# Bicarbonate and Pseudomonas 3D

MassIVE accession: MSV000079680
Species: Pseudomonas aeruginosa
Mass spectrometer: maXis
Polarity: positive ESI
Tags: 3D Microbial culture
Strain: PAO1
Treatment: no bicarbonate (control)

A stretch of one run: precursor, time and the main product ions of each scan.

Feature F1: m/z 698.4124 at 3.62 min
373.1693 <100>
213.0869 <34>
326.2439 <34>
486.2494 <30>
213.1601 <29>
86.0638 <27>
647.0109 <24>
496.2994 <23>
384.0893 <23>
374.1776 <23>
397.2102 <21>
609.3757 <21>
201.0917 <21>
155.0777 <20>

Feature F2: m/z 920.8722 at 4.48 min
250.9103 <100>
253.1350 <96>
620.9609 <84>
385.2156 <82>
760.9954 <81>
265.0623 <76>
556.9045 <76>
806.9512 <74>
374.1117 <72>
898.5078 <72>
724.3575 <71>
735.3768 <71>
764.8882 <69>
764.9816 <68>

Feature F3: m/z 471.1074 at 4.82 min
247.0492 <100>
264.8228 <20>
248.0461 <19>
171.0695 <15>
125.9844 <14>
426.9933 <14>
200.0246 <14>
295.1828 <13>
316.1423 <13>
225.1767 <12>
284.1813 <12>
296.0817 <12>
314.0394 <12>
357.0594 <12>

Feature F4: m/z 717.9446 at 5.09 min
412.2835 <100>
430.2959 <68>
504.2617 <54>
448.3051 <47>
488.2993 <41>
413.2887 <36>
466.3118 <34>
485.2837 <22>
485.7951 <18>
522.2757 <17>
449.3017 <17>
337.2502 <16>
505.2631 <16>
431.3023 <15>

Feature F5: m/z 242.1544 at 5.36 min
184.0763 <100>
185.0816 <43>
194.0858 <27>
159.0685 <22>
186.0897 <17>
168.0821 <17>
172.0767 <16>
170.0617 <14>
193.0755 <14>
242.1516 <14>
130.0643 <11>
156.0793 <11>
183.0677 <10>
173.0775 <9>

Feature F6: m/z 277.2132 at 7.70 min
149.0236 <100>
121.0437 <17>
175.0648 <14>
93.0125 <13>
121.0272 <13>
97.0545 <12>
201.0915 <11>
188.0833 <9>
153.0864 <9>
159.0659 <9>
93.0719 <8>
159.1286 <8>
122.0311 <8>
182.1096 <8>

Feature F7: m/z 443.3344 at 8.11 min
443.3337 <100>
209.1334 <27>
336.0730 <13>
184.0893 <13>
277.1650 <13>
163.1634 <13>
363.2688 <13>
165.0733 <12>
109.1037 <12>
208.1171 <12>
320.1986 <11>
178.9448 <11>
153.1307 <11>
385.3484 <11>

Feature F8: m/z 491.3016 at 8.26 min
491.2962 <100>
413.3263 <25>
209.1213 <24>
290.8688 <17>
457.3688 <17>
235.0868 <16>
158.0625 <16>
163.0773 <14>
224.0170 <14>
179.9862 <14>
268.1878 <14>
387.2045 <14>
227.1986 <13>
234.8597 <13>

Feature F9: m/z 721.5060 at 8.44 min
721.5023 <100>
184.0732 <95>
719.5988 <19>
323.1862 <19>
349.2500 <19>
161.0224 <18>
268.2368 <18>
542.4984 <17>
311.1190 <17>
358.2097 <17>
387.2627 <17>
393.2984 <17>
141.1023 <16>
377.2602 <16>

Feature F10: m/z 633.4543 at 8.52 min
351.2514 <100>
633.4590 <61>
305.2510 <34>
349.2677 <26>
363.2813 <26>
335.2248 <20>
107.0888 <18>
301.1383 <17>
303.2238 <17>
302.1516 <16>
519.3627 <16>
164.9304 <16>
281.2139 <15>
361.2186 <15>

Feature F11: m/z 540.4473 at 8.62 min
264.2714 <100>
282.2808 <34>
265.2747 <33>
252.2693 <25>
315.0481 <17>
286.3135 <16>
377.2676 <15>
338.7643 <15>
117.0933 <14>
351.3102 <14>
126.0314 <14>
315.2951 <14>
435.3687 <13>
107.0847 <13>

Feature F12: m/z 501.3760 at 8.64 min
501.3793 <100>
81.0708 <15>
121.1018 <13>
294.2171 <12>
227.1826 <12>
235.0330 <12>
146.9586 <11>
296.2904 <11>
369.2082 <11>
223.1708 <10>
415.2742 <10>
205.1055 <10>
458.3420 <10>
269.3023 <10>
